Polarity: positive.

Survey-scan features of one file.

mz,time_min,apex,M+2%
594.151,6.37,7.1e0,-
763.254,6.38,2.8e1,-
895.272,6.38,9.5e0,-
796.273,6.38,2.6e1,-
112.962,6.39,1.7e1,-
159.962,6.39,1.6e1,-
145.931,6.40,1.3e1,-
113.018,6.40,9.1e0,-
114.966,6.40,7.1e0,-
255.212,6.41,2.3e1,-
139.992,6.42,1.5e1,-
241.890,6.44,1.6e1,-
113.061,6.44,8.1e0,-
182.986,6.44,1.9e1,-
729.209,6.45,4.1e1,-
154.984,6.45,2.8e1,-
110.018,6.45,2.0e1,-
140.991,6.47,8.1e0,-
419.095,6.48,3.6e1,-
154.994,6.49,3.1e1,-
110.015,6.49,1.9e1,-
731.214,6.49,8.1e0,-
117.962,6.50,1.1e1,-
838.307,6.50,1.0e1,-
145.936,6.51,9.1e0,-
241.885,6.52,1.7e1,-
149.027,6.53,7.5e0,-
201.015,6.54,1.2e1,-
159.970,6.55,2.0e1,-
139.987,6.55,1.9e1,-
112.962,6.55,1.3e1,-
144.985,6.55,6.1e0,-
838.294,6.57,7.1e0,-
186.962,6.58,5.2e1,-
149.957,6.58,9.1e0,-
567.324,6.59,1.9e1,-
100.507,6.59,1.1e1,-
142.981,6.59,7.1e0,-
315.234,6.60,3.1e1,-
550.322,6.60,9.8e0,-
